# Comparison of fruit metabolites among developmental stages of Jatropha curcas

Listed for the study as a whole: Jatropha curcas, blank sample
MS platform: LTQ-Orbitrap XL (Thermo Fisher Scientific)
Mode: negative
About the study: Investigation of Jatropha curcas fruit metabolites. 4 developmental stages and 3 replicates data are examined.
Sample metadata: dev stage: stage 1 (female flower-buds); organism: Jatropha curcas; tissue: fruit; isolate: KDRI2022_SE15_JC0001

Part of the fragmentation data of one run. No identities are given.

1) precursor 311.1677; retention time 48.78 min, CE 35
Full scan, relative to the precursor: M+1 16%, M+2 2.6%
(170.129 4)
(183.037 100)
(184.125 5)
(197.096 5)
(211.077 1)
(225.079 3)
(226.113 3)
(239.170 1)
(247.255 3)

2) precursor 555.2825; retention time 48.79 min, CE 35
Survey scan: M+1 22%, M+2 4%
(165.041 7)
(183.047 4)
(207.070 12)
(225.009 100)
(226.086 1)
(243.103 12)
(255.318 19)
(299.108 45)
(300.113 1)
(317.104 3)

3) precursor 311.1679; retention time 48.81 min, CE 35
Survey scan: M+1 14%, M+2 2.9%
(170.115 4)
(182.998 100)
(184.031 5)
(197.028 4)
(211.044 1)
(225.066 3)
(226.124 3)
(239.130 1)
(247.221 4)

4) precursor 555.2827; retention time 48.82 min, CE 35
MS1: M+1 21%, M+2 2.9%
(165.087 8)
(183.039 3)
(207.037 10)
(224.992 100)
(226.095 1)
(242.956 10)
(255.278 22)
(299.097 42)
(317.225 4)

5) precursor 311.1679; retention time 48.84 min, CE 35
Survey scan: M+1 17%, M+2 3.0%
(170.026 3)
(183.054 100)
(184.119 5)
(197.076 4)
(211.124 1)
(225.088 3)
(226.024 3)
(239.138 1)
(240.065 1)
(247.254 3)

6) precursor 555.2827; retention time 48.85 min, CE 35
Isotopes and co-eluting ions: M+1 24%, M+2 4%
(165.035 8)
(183.051 3)
(188.980 1)
(207.008 11)
(225.023 100)
(226.128 2)
(243.134 12)
(255.223 21)
(256.237 1)
(299.078 51)
(317.130 3)

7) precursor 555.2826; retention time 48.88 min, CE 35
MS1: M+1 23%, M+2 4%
(164.995 8)
(183.111 4)
(189.061 2)
(207.012 14)
(225.068 100)
(225.990 1)
(243.034 14)
(299.034 48)
(300.105 1)
(317.049 5)

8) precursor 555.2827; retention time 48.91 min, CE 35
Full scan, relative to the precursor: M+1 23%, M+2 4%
(165.082 7)
(183.005 4)
(207.044 8)
(224.996 100)
(243.107 12)
(255.254 19)
(299.031 39)
(317.141 3)

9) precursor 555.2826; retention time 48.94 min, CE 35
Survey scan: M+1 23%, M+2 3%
(165.069 7)
(183.081 4)
(207.075 7)
(225.010 100)
(226.108 1)
(243.021 12)
(255.221 18)
(299.030 43)
(317.029 3)

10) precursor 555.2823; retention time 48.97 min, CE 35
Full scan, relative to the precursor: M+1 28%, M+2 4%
(164.927 7)
(183.024 5)
(189.107 2)
(207.107 10)
(224.985 100)
(225.936 1)
(243.018 13)
(255.270 19)
(299.056 49)
(317.153 4)

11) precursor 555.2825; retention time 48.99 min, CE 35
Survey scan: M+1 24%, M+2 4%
(164.996 7)
(183.015 4)
(189.015 2)
(207.019 11)
(225.102 100)
(243.086 11)
(255.300 15)
(256.230 1)
(299.063 48)
(300.008 1)
(317.055 5)

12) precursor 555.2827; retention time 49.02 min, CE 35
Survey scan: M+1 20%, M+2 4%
(164.987 9)
(183.052 2)
(207.078 14)
(225.001 100)
(243.073 11)
(255.217 18)
(299.081 45)
(300.011 1)
(317.104 4)
(393.093 1)
